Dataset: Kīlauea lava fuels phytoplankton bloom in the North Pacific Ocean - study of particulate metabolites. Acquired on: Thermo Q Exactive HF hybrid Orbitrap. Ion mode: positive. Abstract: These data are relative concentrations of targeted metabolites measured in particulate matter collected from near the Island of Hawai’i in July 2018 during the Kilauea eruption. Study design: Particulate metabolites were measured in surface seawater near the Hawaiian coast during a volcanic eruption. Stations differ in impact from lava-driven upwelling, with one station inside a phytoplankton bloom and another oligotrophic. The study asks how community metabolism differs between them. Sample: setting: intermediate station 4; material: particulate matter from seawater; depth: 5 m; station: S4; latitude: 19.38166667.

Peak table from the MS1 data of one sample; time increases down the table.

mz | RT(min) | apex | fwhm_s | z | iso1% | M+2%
111.5381 | 8.92 | 6.0e4 | 6 | - | - | -
95.0497 | 8.93 | 1.9e5 | 11 | - | - | -
188.5635 | 8.94 | 1.8e5 | 8 | - | - | -
200.9913 | 8.95 | 5.2e4 | 11 | - | - | -
110.0105 | 8.95 | 5.1e4 | 12 | - | - | -
307.2269 | 8.95 | 7.8e4 | 3 | - | - | -
299.2007 | 8.96 | 6.8e4 | 8 | - | - | -
99.0141 | 8.96 | 1.1e5 | 4 | - | - | -
135.0966 | 8.97 | 6.9e5 | 1 | - | - | -
244.2273 | 8.97 | 7.5e4 | 4 | - | - | -
90.0089 | 8.97 | 7.1e4 | 7 | - | - | -
131.0351 | 8.97 | 5.9e4 | 4 | - | - | -
216.9835 | 8.97 | 5.0e4 | 3 | - | - | -
169.0087 | 8.97 | 6.8e4 | 3 | - | - | -
194.1058 | 8.97 | 4.0e4 | 3 | - | - | -
221.0768 | 8.98 | 7.3e4 | 8 | - | - | -
355.1753 | 8.98 | 4.5e4 | 5 | - | - | -
135.0966 | 8.98 | 8.1e5 | 2 | 1 | 15 | -
192.0958 | 8.98 | 8.1e5 | 3 | 1 | 12 | -
313.1788 | 8.98 | 2.0e5 | 3 | - | - | -
359.2430 | 8.98 | 1.8e5 | 3 | 1 | 34 | -
315.1880 | 8.98 | 1.4e5 | 3 | - | - | -
136.1000 | 8.98 | 8.1e4 | 3 | - | - | -
164.1009 | 8.98 | 5.4e4 | 3 | - | - | -
191.0895 | 8.98 | 4.4e4 | 3 | - | - | -
336.1669 | 8.98 | 3.9e4 | 3 | - | - | -
193.1022 | 8.99 | 2.7e5 | 3 | 1 | 17 | -
231.1381 | 8.99 | 1.6e5 | 3 | - | - | -
134.0904 | 8.99 | 1.5e5 | 3 | - | - | -
249.1487 | 8.99 | 1.4e5 | 3 | - | - | -
213.1275 | 8.99 | 4.8e4 | 4 | - | - | -
237.0201 | 8.99 | 4.3e4 | 69 | - | - | -
307.0966 | 9.00 | 7.1e4 | 3 | - | - | -
102.0258 | 9.00 | 5.4e4 | 18 | - | - | -
354.2324 | 9.02 | 4.0e4 | 2 | - | - | -
103.0376 | 9.02 | 1.1e5 | 241 | - | - | -
169.0087 | 9.03 | 7.3e4 | 3 | - | - | -
188.5635 | 9.03 | 1.3e5 | 1 | - | - | -
269.2113 | 9.03 | 4.4e4 | 4 | - | - | -
267.1957 | 9.04 | 1.2e5 | 9 | - | - | -
115.5574 | 9.04 | 4.7e4 | 17 | - | - | -
111.5380 | 9.04 | 7.0e4 | 5 | - | - | -
133.0329 | 9.04 | 5.3e4 | 2 | - | - | -
175.9569 | 9.04 | 3.9e4 | 2 | - | - | -
102.0918 | 9.05 | 8.4e4 | 12 | - | - | -
90.0089 | 9.05 | 7.8e4 | 4 | - | - | -
112.5199 | 9.05 | 7.6e4 | 3 | - | - | -
94.5460 | 9.05 | 2.8e5 | 118 | - | - | -
291.1228 | 9.05 | 4.3e4 | 2 | - | - | -
109.7231 | 9.05 | 4.2e4 | 2 | - | - | -
219.9761 | 9.05 | 4.0e4 | 4 | - | - | -
146.5187 | 9.05 | 4.0e4 | 19 | - | - | -
275.4503 | 9.06 | 8.9e4 | 3 | - | - | -
273.1052 | 9.06 | 8.6e4 | 1 | - | - | -
225.0151 | 9.06 | 4.4e4 | 13 | - | - | -
296.2562 | 9.06 | 4.2e4 | 3 | - | - | -
101.7688 | 9.06 | 3.9e4 | 4 | - | - | -
111.5412 | 9.06 | 4.2e5 | 14 | - | - | -
113.0359 | 9.06 | 1.2e5 | 7 | - | - | -
104.1074 | 9.06 | 4.3e4 | 19 | - | - | -
222.5943 | 9.07 | 1.0e5 | 6 | - | - | -
140.0150 | 9.07 | 9.3e4 | 272 | - | - | -
318.2812 | 9.07 | 8.8e4 | 4 | - | - | -
102.0258 | 9.07 | 5.0e4 | 10 | - | - | -
157.0285 | 9.08 | 2.3e5 | 378 | - | - | -
274.0350 | 9.08 | 4.6e4 | 3 | - | - | -
713.0670 | 9.08 | 4.0e4 | 10 | - | - | -
256.2634 | 9.08 | 7.1e4 | 4 | - | - | -
125.0455 | 9.08 | 5.2e4 | 5 | - | - | -
113.5177 | 9.09 | 4.0e4 | 12 | - | - | -
323.2218 | 9.09 | 3.9e4 | 2 | - | - | -
130.5335 | 9.09 | 9.5e5 | 21 | - | - | -
244.9574 | 9.09 | 6.3e5 | 3 | - | - | -
246.9545 | 9.09 | 3.7e5 | 3 | - | - | -
141.9836 | 9.09 | 2.5e5 | 7 | - | - | -
185.9648 | 9.09 | 2.4e5 | 7 | - | - | -
111.5223 | 9.09 | 2.0e5 | 9 | - | - | -
226.9913 | 9.09 | 1.9e5 | 7 | - | - | -
183.0100 | 9.09 | 1.6e5 | 4 | - | - | -
109.5244 | 9.09 | 1.6e5 | 10 | - | - | -
113.0171 | 9.09 | 1.4e5 | 6 | - | - | -
254.9862 | 9.09 | 1.4e5 | 4 | - | - | -
99.0142 | 9.09 | 1.1e5 | 7 | - | - | -
287.9811 | 9.09 | 9.7e4 | 6 | - | - | -
262.9680 | 9.09 | 8.9e4 | 7 | - | - | -
111.5195 | 9.09 | 8.8e4 | 10 | - | - | -
217.9786 | 9.09 | 8.4e4 | 6 | - | - | -
248.9515 | 9.09 | 7.3e4 | 5 | - | - | -
146.0206 | 9.09 | 6.4e4 | 6 | - | - | -
110.0297 | 9.09 | 6.3e4 | 6 | - | - | -
187.9618 | 9.09 | 5.9e4 | 7 | - | - | -
216.9835 | 9.09 | 5.8e4 | 4 | - | - | -
328.9154 | 9.09 | 5.7e4 | 3 | - | - | -
299.2006 | 9.09 | 5.7e4 | 4 | - | - | -
245.9576 | 9.09 | 5.5e4 | 7 | - | - | -
197.0140 | 9.09 | 4.9e4 | 7 | - | - | -
98.0141 | 9.09 | 4.9e4 | 13 | - | - | -
99.5127 | 9.09 | 4.8e4 | 4 | - | - | -
228.9885 | 9.09 | 4.7e4 | 7 | - | - | -
153.9983 | 9.09 | 4.6e4 | 8 | - | - | -
249.9389 | 9.09 | 4.3e4 | 5 | - | - | -
143.9810 | 9.09 | 4.3e4 | 18 | - | - | -
114.0171 | 9.09 | 4.2e4 | 5 | - | - | -
256.9834 | 9.09 | 4.1e4 | 3 | - | - | -
163.9907 | 9.09 | 4.1e4 | 8 | - | - | -
130.0351 | 9.09 | 4.0e4 | 3 | - | - | -
214.9863 | 9.10 | 1.6e5 | 24 | - | - | -
203.9309 | 9.10 | 1.1e5 | 3 | - | - | -
186.2217 | 9.10 | 1.1e5 | 5 | - | - | -
111.5381 | 9.10 | 6.1e4 | 4 | - | - | -
97.9693 | 9.10 | 5.2e4 | 6 | - | - | -
174.9991 | 9.10 | 4.1e4 | 9 | - | - | -
179.1261 | 9.10 | 4.1e4 | 14 | - | - | -
157.0060 | 9.10 | 3.8e4 | 19 | - | - | -
139.9880 | 9.10 | 7.1e5 | 4 | - | - | -
285.9839 | 9.10 | 1.5e5 | 7 | - | - | -
198.0173 | 9.10 | 1.4e5 | 7 | - | - | -
207.0177 | 9.10 | 1.1e5 | 5 | - | - | -
90.0089 | 9.10 | 8.4e4 | 6 | - | - | -
197.0174 | 9.10 | 7.8e4 | 9 | - | - | -
104.5324 | 9.10 | 7.2e4 | 47 | - | - | -
217.9807 | 9.10 | 5.7e4 | 6 | - | - | -
167.9821 | 9.10 | 5.4e4 | 6 | - | - | -
318.8868 | 9.10 | 4.4e4 | 3 | - | - | -
91.5052 | 9.10 | 4.1e4 | 13 | - | - | -
179.0142 | 9.10 | 4.1e4 | 27 | - | - | -
181.0145 | 9.11 | 3.9e5 | 8 | - | - | -
108.0232 | 9.11 | 2.3e5 | 8 | - | - | -
303.8840 | 9.11 | 1.6e5 | 4 | - | - | -
228.9333 | 9.11 | 1.3e5 | 2 | - | - | -
170.4694 | 9.11 | 1.3e5 | 3 | - | - | -
535.8386 | 9.11 | 1.2e5 | 2 | - | - | -
117.0282 | 9.11 | 1.0e5 | 21 | - | - | -
90.5074 | 9.11 | 1.0e5 | 6 | - | - | -
195.0201 | 9.11 | 9.7e4 | 4 | - | - | -
226.0122 | 9.11 | 9.6e4 | 9 | - | - | -
112.5200 | 9.11 | 7.5e4 | 4 | - | - | -
133.5301 | 9.11 | 6.9e4 | 4 | - | - | -
186.9811 | 9.11 | 6.8e4 | 5 | - | - | -
508.8283 | 9.11 | 6.2e4 | 5 | - | - | -
190.9827 | 9.11 | 6.1e4 | 5 | - | - | -
129.5358 | 9.11 | 5.1e4 | 9 | - | - | -
247.9546 | 9.11 | 4.7e4 | 5 | - | - | -
340.9159 | 9.11 | 4.3e4 | 4 | - | - | -
228.0076 | 9.11 | 4.0e4 | 9 | - | - | -
284.8538 | 9.11 | 4.0e4 | 18 | - | - | -
184.9857 | 9.11 | 2.0e5 | 5 | - | - | -
132.0353 | 9.11 | 1.2e5 | 9 | - | - | -
312.9432 | 9.11 | 5.8e4 | 4 | - | - | -
327.8773 | 9.11 | 5.1e4 | 35 | - | - | -
95.5460 | 9.11 | 4.7e4 | 17 | - | - | -
327.0082 | 9.11 | 4.7e4 | 2 | - | - | -
302.9143 | 9.12 | 4.6e4 | 5 | - | - | -
157.9941 | 9.12 | 4.2e4 | 12 | - | - | -
254.2116 | 9.12 | 8.3e4 | 3 | - | - | -
188.5634 | 9.13 | 1.8e5 | 4 | - | - | -
272.2222 | 9.13 | 1.1e5 | 3 | - | - | -
102.0917 | 9.13 | 8.4e4 | 5 | - | - | -
102.0426 | 9.13 | 5.2e4 | 31 | - | - | -
382.0568 | 9.13 | 4.9e4 | 3 | - | - | -
494.8123 | 9.13 | 1.3e5 | 2 | - | - | -
275.8889 | 9.13 | 4.0e4 | 4 | - | - | -
124.0414 | 9.14 | 1.4e5 | 12 | - | - | -
141.0911 | 9.15 | 4.0e4 | 23 | - | - | -
227.2006 | 9.16 | 8.2e4 | 3 | - | - | -
102.0917 | 9.16 | 7.9e4 | 5 | - | - | -
188.5634 | 9.17 | 1.9e5 | 1 | - | - | -
379.1906 | 9.18 | 4.1e4 | 2 | - | - | -
95.0497 | 9.19 | 1.9e5 | 9 | - | - | -
188.5635 | 9.19 | 1.9e5 | 5 | - | - | -
297.2063 | 9.20 | 1.2e5 | 3 | 1 | 23 | -
279.1957 | 9.20 | 6.2e4 | 3 | - | - | -
318.3005 | 9.22 | 4.4e5 | 3 | 1 | 21 | -
249.1850 | 9.22 | 1.1e5 | 4 | - | - | -
169.0088 | 9.23 | 6.3e4 | 29 | - | - | -
95.0496 | 9.23 | 1.8e5 | 4 | - | - | -
295.1906 | 9.23 | 8.8e4 | 4 | - | - | -
288.2534 | 9.23 | 6.7e4 | 3 | - | - | -
341.1962 | 9.23 | 5.3e4 | 3 | - | - | -
141.9834 | 9.24 | 7.3e4 | 2 | - | - | -
200.9913 | 9.24 | 5.8e4 | 14 | - | - | -
246.9545 | 9.24 | 3.9e4 | 7 | - | - | -
102.0258 | 9.25 | 5.2e4 | 6 | - | - | -
321.2426 | 9.25 | 1.1e5 | 3 | - | - | -
342.2641 | 9.26 | 5.0e4 | 3 | - | - | -
156.9907 | 9.26 | 3.4e5 | 5 | - | - | -
141.9835 | 9.26 | 7.7e4 | 5 | - | - | -
98.9847 | 9.28 | 1.2e5 | 8 | - | - | -
267.1720 | 9.29 | 5.0e4 | 7 | - | - | -
271.1905 | 9.29 | 7.2e4 | 2 | - | - | -
140.0108 | 9.29 | 4.5e4 | 11 | - | - | -
188.5634 | 9.30 | 1.7e5 | 3 | - | - | -
244.2636 | 9.30 | 8.1e4 | 4 | - | - | -
415.2117 | 9.31 | 8.1e4 | 3 | - | - | -
711.0701 | 9.31 | 4.2e4 | 20 | - | - | -
494.8119 | 9.31 | 1.6e5 | 1 | - | - | -
102.0257 | 9.31 | 4.8e4 | 7 | - | - | -
95.0496 | 9.32 | 1.6e5 | 11 | - | - | -
333.2061 | 9.32 | 5.8e4 | 2 | - | - | -
135.0966 | 9.32 | 4.1e4 | 4 | - | - | -
188.5634 | 9.33 | 1.8e5 | 6 | - | - | -
102.0917 | 9.33 | 7.9e4 | 11 | - | - | -
269.2111 | 9.34 | 5.4e4 | 4 | - | - | -
156.9907 | 9.35 | 4.9e5 | 6 | - | - | -
111.5380 | 9.35 | 5.4e4 | 11 | - | - | -
321.2426 | 9.36 | 2.3e5 | 3 | 1 | 21 | -
254.2479 | 9.36 | 8.4e4 | 4 | - | - | -
272.2585 | 9.36 | 8.5e5 | 4 | 1 | 16 | -
102.0430 | 9.36 | 4.2e4 | 8 | - | - | -
222.5952 | 9.37 | 6.4e4 | 7 | - | - | -
200.2373 | 9.37 | 4.7e4 | 4 | - | - | -
227.2007 | 9.37 | 6.2e4 | 4 | - | - | -
200.9913 | 9.37 | 5.6e4 | 14 | - | - | -
288.2898 | 9.38 | 5.1e4 | 5 | - | - | -
315.1956 | 9.38 | 5.1e4 | 3 | - | - | -
226.1803 | 9.38 | 4.5e4 | 3 | - | - | -
180.1747 | 9.38 | 4.2e4 | 2 | - | - | -
228.9332 | 9.39 | 1.4e5 | 6 | - | - | -
302.8862 | 9.39 | 5.5e4 | 3 | - | - | -
345.8608 | 9.39 | 5.1e4 | 5 | - | - | -
396.9569 | 9.40 | 4.8e4 | 3 | - | - | -
99.0140 | 9.40 | 4.2e4 | 3 | - | - | -
243.1957 | 9.40 | 2.5e5 | 3 | 1 | 14 | -
102.0266 | 9.41 | 7.7e4 | 4 | - | - | -
270.9100 | 9.43 | 7.5e4 | 8 | - | - | -
111.5195 | 9.43 | 7.1e4 | 7 | - | - | -
494.8120 | 9.44 | 1.0e5 | 5 | - | - | -
303.8838 | 9.45 | 3.0e5 | 5 | - | - | -
111.5222 | 9.45 | 1.1e5 | 6 | - | - | -
535.8388 | 9.45 | 1.0e5 | 8 | - | - | -
99.0140 | 9.45 | 7.1e4 | 3 | - | - | -
287.3969 | 9.45 | 7.1e4 | 10 | - | - | -
112.5199 | 9.45 | 5.6e4 | 6 | - | - | -
133.0329 | 9.45 | 4.9e4 | 3 | - | - | -
343.8634 | 9.45 | 4.5e4 | 4 | - | - | -
275.8890 | 9.45 | 4.4e4 | 3 | - | - | -
490.8176 | 9.45 | 3.9e4 | 3 | - | - | -
156.9907 | 9.45 | 5.1e5 | 6 | - | - | -
288.2534 | 9.45 | 1.3e5 | 4 | - | - | -
246.9545 | 9.45 | 1.0e5 | 4 | - | - | -
226.0122 | 9.45 | 6.9e4 | 7 | - | - | -
226.9912 | 9.45 | 5.6e4 | 5 | - | - | -
285.9839 | 9.45 | 5.1e4 | 6 | - | - | -
186.9810 | 9.45 | 4.3e4 | 7 | - | - | -
173.0785 | 9.45 | 3.9e4 | 56 | - | - | -
333.2061 | 9.46 | 8.2e4 | 3 | - | - | -
190.9826 | 9.46 | 5.7e4 | 11 | - | - | -
244.9574 | 9.46 | 1.4e5 | 5 | - | - | -
141.9836 | 9.46 | 1.4e5 | 11 | - | - | -
132.0353 | 9.46 | 9.5e4 | 15 | - | - | -
185.9647 | 9.46 | 6.6e4 | 5 | - | - | -
97.5149 | 9.46 | 6.5e4 | 7 | - | - | -
98.0140 | 9.46 | 4.9e4 | 17 | - | - | -
365.2325 | 9.46 | 4.7e4 | 2 | - | - | -
217.9786 | 9.47 | 5.5e4 | 5 | - | - | -
166.0645 | 9.47 | 1.8e5 | 29 | - | - | -
207.0177 | 9.47 | 6.2e4 | 8 | - | - | -
129.5358 | 9.47 | 5.0e4 | 2 | - | - | -
170.4693 | 9.48 | 9.7e4 | 8 | - | - | -
131.0351 | 9.48 | 6.9e4 | 7 | - | - | -
254.9862 | 9.48 | 6.6e4 | 5 | - | - | -
508.8283 | 9.48 | 4.4e4 | 10 | - | - | -
285.3997 | 9.48 | 4.1e4 | 5 | - | - | -
188.5634 | 9.48 | 1.8e5 | 6 | - | - | -
113.0171 | 9.48 | 8.2e4 | 6 | - | - | -
222.5941 | 9.48 | 7.0e4 | 10 | - | - | -
133.5301 | 9.48 | 5.7e4 | 10 | - | - | -
113.5177 | 9.48 | 5.2e4 | 4 | - | - | -
102.0257 | 9.49 | 4.9e4 | 13 | - | - | -
244.2637 | 9.49 | 4.0e4 | 3 | - | - | -
131.0350 | 9.49 | 5.3e4 | 2 | - | - | -
288.2898 | 9.50 | 2.1e5 | 3 | 1 | 19 | -
313.2374 | 9.50 | 4.8e4 | 9 | - | - | -
321.2426 | 9.51 | 1.8e5 | 3 | 1 | 23 | -
102.0917 | 9.51 | 8.8e4 | 8 | - | - | -
303.2319 | 9.51 | 5.9e4 | 3 | - | - | -
92.5228 | 9.52 | 4.0e4 | 29 | - | - | -
239.1279 | 9.52 | 9.9e4 | 3 | - | - | -
111.5380 | 9.53 | 4.7e4 | 3 | - | - | -
342.8125 | 9.54 | 6.1e4 | 114 | - | - | -
317.2114 | 9.54 | 4.6e4 | 5 | - | - | -
111.0206 | 9.54 | 7.6e5 | 6 | - | - | -
141.9836 | 9.54 | 6.5e4 | 5 | - | - | -
131.0351 | 9.54 | 5.1e4 | 3 | - | - | -
188.5635 | 9.55 | 2.4e5 | 8 | - | - | -
124.0414 | 9.55 | 1.4e5 | 16 | - | - | -
211.1694 | 9.56 | 4.4e4 | 8 | - | - | -
156.9907 | 9.57 | 2.8e5 | 3 | - | - | -
99.0140 | 9.57 | 5.1e4 | 5 | - | - | -
90.0087 | 9.57 | 4.0e4 | 2 | - | - | -
102.0917 | 9.57 | 8.5e4 | 3 | - | - | -
109.0421 | 9.57 | 8.2e4 | 59 | - | - | -
333.2062 | 9.58 | 4.4e4 | 3 | - | - | -
119.0857 | 9.58 | 1.0e5 | 2 | - | - | -
222.5949 | 9.58 | 6.3e4 | 4 | - | - | -
281.1385 | 9.59 | 5.7e4 | 3 | - | - | -
460.2697 | 9.60 | 4.4e5 | 3 | 1 | 33 | -
437.1939 | 9.60 | 8.6e4 | 3 | - | - | -
135.0806 | 9.60 | 5.3e4 | 4 | - | - | -
297.2426 | 9.60 | 9.3e4 | 5 | - | - | -
345.2273 | 9.60 | 4.0e4 | 3 | - | - | -
99.0141 | 9.61 | 4.6e4 | 2 | - | - | -
102.0429 | 9.61 | 6.1e4 | 7 | - | - | -
328.1420 | 9.62 | 8.5e4 | 3 | 2 | 37 | -
102.0262 | 9.62 | 4.7e4 | 5 | - | - | -
111.0206 | 9.64 | 8.7e5 | 1 | - | - | -
258.2793 | 9.64 | 1.8e5 | 3 | 1 | 16 | -
251.1644 | 9.64 | 1.2e5 | 3 | - | - | -
267.1956 | 9.64 | 5.0e4 | 6 | - | - | -
156.9907 | 9.64 | 3.4e5 | 4 | - | - | -
288.2899 | 9.64 | 3.0e5 | 3 | 1 | 19 | -
141.9836 | 9.64 | 7.6e4 | 6 | - | - | -
198.0172 | 9.64 | 6.3e4 | 3 | - | - | -
102.0917 | 9.65 | 7.1e4 | 6 | - | - | -
222.5966 | 9.65 | 6.3e4 | 4 | - | - | -
286.9420 | 9.65 | 1.6e5 | 463 | - | - | -
131.0351 | 9.65 | 4.7e4 | 3 | - | - | -
99.0142 | 9.65 | 4.5e4 | 5 | - | - | -
188.5635 | 9.66 | 1.7e5 | 1 | - | - | -
200.9913 | 9.66 | 4.9e4 | 7 | - | - | -
111.0206 | 9.66 | 8.2e5 | 2 | - | - | -
233.1901 | 9.67 | 6.1e4 | 6 | - | - | -
111.0206 | 9.68 | 8.1e5 | 2 | - | - | -
293.2112 | 9.69 | 2.4e5 | 3 | 1 | 20 | -
95.0496 | 9.70 | 1.4e5 | 9 | - | - | -
275.1643 | 9.70 | 6.0e4 | 3 | - | - | -
200.9910 | 9.70 | 4.3e4 | 5 | - | - | -
333.2062 | 9.70 | 4.0e4 | 3 | - | - | -
257.1537 | 9.70 | 6.9e4 | 3 | - | - | -
273.1851 | 9.70 | 6.8e4 | 2 | - | - | -
315.1956 | 9.70 | 5.2e4 | 3 | - | - | -
185.1150 | 9.70 | 3.8e4 | 31 | - | - | -
111.0206 | 9.71 | 7.9e5 | 2 | - | - | -
103.5323 | 9.71 | 5.1e4 | 17 | - | - | -
282.2065 | 9.72 | 3.9e4 | 4 | - | - | -
102.0918 | 9.72 | 7.5e4 | 11 | - | - | -
141.9835 | 9.73 | 6.1e4 | 3 | - | - | -
102.0258 | 9.73 | 5.0e4 | 4 | - | - | -
325.2010 | 9.74 | 5.8e4 | 3 | - | - | -
214.2531 | 9.75 | 7.2e4 | 4 | - | - | -
156.9907 | 9.75 | 3.0e5 | 6 | - | - | -
222.5947 | 9.76 | 6.3e4 | 4 | - | - | -
149.0598 | 9.76 | 8.3e4 | 5 | - | - | -
112.5198 | 9.76 | 4.1e4 | 3 | - | - | -
200.9905 | 9.77 | 4.2e4 | 4 | - | - | -
169.0088 | 9.78 | 5.9e4 | 16 | - | - | -
156.9907 | 9.79 | 2.5e5 | 1 | - | - | -
188.5635 | 9.80 | 1.6e5 | 2 | - | - | -
293.2113 | 9.81 | 2.9e5 | 3 | 1 | 19 | -
311.2219 | 9.81 | 4.2e4 | 6 | - | - | -
111.0236 | 9.81 | 4.4e4 | 5 | - | - | -
285.2062 | 9.82 | 5.6e4 | 3 | - | - | -
200.9913 | 9.82 | 4.9e4 | 13 | - | - | -
188.5635 | 9.83 | 1.5e5 | 2 | - | - | -
302.8864 | 9.83 | 6.2e4 | 2 | - | - | -
131.0351 | 9.83 | 6.1e4 | 8 | - | - | -
190.9827 | 9.83 | 5.2e4 | 9 | - | - | -
112.5196 | 9.83 | 4.4e4 | 3 | - | - | -
199.9881 | 9.84 | 8.8e5 | 75 | - | - | -
156.9907 | 9.84 | 4.6e5 | 6 | - | - | -
303.8840 | 9.84 | 2.5e5 | 3 | - | - | -
244.9575 | 9.84 | 1.4e5 | 3 | - | - | -
141.9836 | 9.84 | 1.2e5 | 5 | - | - | -
170.4694 | 9.84 | 1.0e5 | 4 | - | - | -
228.9332 | 9.84 | 1.0e5 | 2 | - | - | -
494.8121 | 9.84 | 8.9e4 | 3 | - | - | -
246.9545 | 9.84 | 8.5e4 | 5 | - | - | -
198.0172 | 9.84 | 7.8e4 | 15 | - | - | -
535.8390 | 9.84 | 7.8e4 | 2 | - | - | -
270.9100 | 9.84 | 6.8e4 | 4 | - | - | -
185.9648 | 9.84 | 6.6e4 | 5 | - | - | -
287.3970 | 9.84 | 6.1e4 | 4 | - | - | -
254.9863 | 9.84 | 5.9e4 | 4 | - | - | -
329.8660 | 9.84 | 5.4e4 | 3 | - | - | -
99.0140 | 9.84 | 4.7e4 | 6 | - | - | -
275.8890 | 9.84 | 4.3e4 | 5 | - | - | -
285.9839 | 9.84 | 4.2e4 | 3 | - | - | -
508.8284 | 9.84 | 3.9e4 | 4 | - | - | -
168.9988 | 9.84 | 3.8e4 | 19 | - | - | -
343.8636 | 9.84 | 6.3e4 | 5 | - | - | -
611.7393 | 9.84 | 4.1e4 | 2 | - | - | -
249.9388 | 9.84 | 4.0e4 | 4 | - | - | -
123.0406 | 9.85 | 9.5e5 | 3 | - | - | -
275.2008 | 9.85 | 5.5e4 | 3 | - | - | -
267.1955 | 9.85 | 5.3e4 | 7 | - | - | -
111.5380 | 9.86 | 4.4e4 | 4 | - | - | -
95.0496 | 9.87 | 1.3e5 | 5 | - | - | -
108.0233 | 9.87 | 1.1e5 | 6 | - | - | -
90.5074 | 9.87 | 7.2e4 | 3 | - | - | -
226.9913 | 9.87 | 7.0e4 | 4 | - | - | -
217.9787 | 9.87 | 5.5e4 | 7 | - | - | -
95.0444 | 9.87 | 3.0e5 | 25 | - | - | -
188.5635 | 9.87 | 1.9e5 | 4 | - | - | -
114.0175 | 9.88 | 4.2e4 | 17 | - | - | -
280.1909 | 9.88 | 1.9e5 | 3 | 1 | 14 | -
323.2218 | 9.88 | 5.4e4 | 2 | - | - | -
95.0496 | 9.89 | 1.5e5 | 8 | - | - | -
305.2112 | 9.89 | 4.5e4 | 3 | - | - | -
209.1537 | 9.89 | 4.1e4 | 12 | - | - | -
111.0206 | 9.89 | 7.9e5 | 2 | - | - | -
